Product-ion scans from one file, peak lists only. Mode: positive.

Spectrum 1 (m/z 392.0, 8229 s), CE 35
148.8 100
166.8 21
260.0 5
260.7 9
278.3 5
279.1 30
302.8 4
304.2 5
317.9 7
319.0 9
319.8 9
320.8 4
332.1 8
336.1 7
337.6 4
346.8 7
347.9 16
349.0 14
350.9 6
363.9 7
364.9 4
365.8 8
366.7 5
368.8 9
373.7 5
374.3 8
383.2 5
391.8 19

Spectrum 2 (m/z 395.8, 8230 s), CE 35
275.0 17
277.9 22
305.9 18
307.1 14
317.0 14
319.0 31
321.1 16
321.9 35
333.0 16
334.0 15
335.0 15
335.9 23
339.0 18
340.1 24
350.7 30
351.8 39
352.9 33
354.1 100
366.9 25
367.9 22
369.6 18
370.9 22
371.9 24
372.8 16
376.9 41
378.0 27
390.7 17
395.8 52

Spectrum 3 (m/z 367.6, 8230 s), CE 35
278.9 25
279.8 26
282.9 24
291.0 20
293.1 19
295.0 30
295.9 32
297.8 30
307.1 34
309.0 20
311.0 30
311.9 22
322.9 78
323.9 78
324.9 36
325.9 53
326.9 20
327.9 29
338.9 21
339.8 28
340.9 54
341.9 33
343.8 94
348.9 100
349.9 50
362.0 24
362.9 33
367.9 74

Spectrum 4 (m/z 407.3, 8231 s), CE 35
316.9 37
317.7 100
332.8 18
334.0 17
334.8 24
335.6 40
345.0 8
347.0 6
347.8 6
349.0 12
351.1 13
361.9 7
362.9 32
364.0 16
364.8 10
366.0 29
378.9 14
380.0 12
380.8 13
381.9 11
383.7 30
384.8 7
389.0 40
394.5 6
396.8 8
398.0 9
399.6 9
401.7 9

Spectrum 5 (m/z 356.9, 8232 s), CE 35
266.8 17
267.9 16
269.1 34
270.9 9
282.2 16
284.2 13
285.0 45
286.0 100
286.9 60
295.8 15
297.1 9
299.1 9
312.1 16
312.9 25
314.0 18
316.1 17
328.7 13
331.0 11
331.7 14
333.0 23
333.8 21
338.1 26
339.1 33
340.1 11
346.8 14
347.8 21
351.7 20
356.8 80

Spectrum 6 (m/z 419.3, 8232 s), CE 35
126.8 42
148.9 51
274.8 100
292.9 53
330.0 38
344.8 43
346.0 38
347.0 48
359.1 44
360.0 32
362.2 39
374.9 76
375.8 66
376.9 73
377.9 60
378.7 32
391.7 51
392.6 66
394.6 28
395.8 73
400.9 83
401.8 49
405.3 30
408.0 37
410.0 53
411.3 36
416.4 31
417.3 34

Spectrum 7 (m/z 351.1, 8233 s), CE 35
261.0 23
263.7 17
273.0 20
274.9 51
276.7 29
288.8 17
290.0 24
291.1 32
292.9 18
294.9 30
306.3 32
307.0 100
308.0 55
309.0 37
310.0 43
311.8 18
322.8 49
324.2 36
324.9 65
325.6 20
327.8 99
332.9 57
339.2 18
340.8 29
341.7 24
345.1 24
346.0 23
348.3 32

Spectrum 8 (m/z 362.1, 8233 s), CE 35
287.8 19
288.8 13
289.8 21
298.0 13
301.9 12
303.9 21
304.9 15
305.8 12
308.4 14
317.1 29
317.9 100
318.9 61
320.1 17
321.1 15
322.6 12
333.6 14
334.7 14
335.9 30
336.8 19
338.8 28
344.0 38
346.8 15
349.6 16
352.1 16
353.0 11
353.9 12
357.0 14
361.7 92

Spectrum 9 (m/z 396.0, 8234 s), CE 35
278.0 56
305.9 22
319.2 11
321.6 100
323.5 35
325.1 14
330.4 15
334.8 13
336.1 14
338.2 12
339.1 38
339.9 55
351.0 18
351.9 50
352.9 57
354.1 88
355.0 18
367.8 35
369.9 21
372.0 14
375.3 11
377.4 26
378.1 22
381.6 17
385.1 16
386.7 27
389.7 12
396.0 51

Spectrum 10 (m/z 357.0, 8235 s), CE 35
269.1 26
271.0 12
283.0 14
284.0 11
284.9 32
286.0 25
287.0 100
297.0 13
299.5 19
301.0 13
312.9 36
314.3 28
316.0 12
321.8 16
329.0 9
329.9 17
330.8 26
331.9 11
333.0 13
333.7 24
338.1 10
339.0 33
341.2 17
344.8 11
346.7 15
347.7 23
351.9 14
357.0 62

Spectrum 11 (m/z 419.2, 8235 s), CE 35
127.0 23
148.9 36
274.8 68
292.9 45
329.8 28
332.0 21
344.3 30
345.3 24
346.0 32
347.1 24
360.1 26
361.1 26
368.2 25
374.3 31
375.0 64
376.0 39
378.0 39
379.1 27
391.9 24
392.9 31
395.7 49
400.9 73
401.6 36
407.5 45
410.2 51
412.9 21
415.8 25
419.1 100

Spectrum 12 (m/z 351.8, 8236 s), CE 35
261.9 18
263.0 16
275.0 38
276.8 26
279.0 17
279.9 22
282.3 57
289.8 17
291.0 27
292.1 19
292.9 23
306.9 33
307.8 100
308.9 43
309.9 39
311.0 24
322.8 17
323.8 16
325.7 41
326.8 30
327.9 88
328.7 18
333.1 70
334.0 46
345.3 18
346.4 29
348.9 21
351.9 56
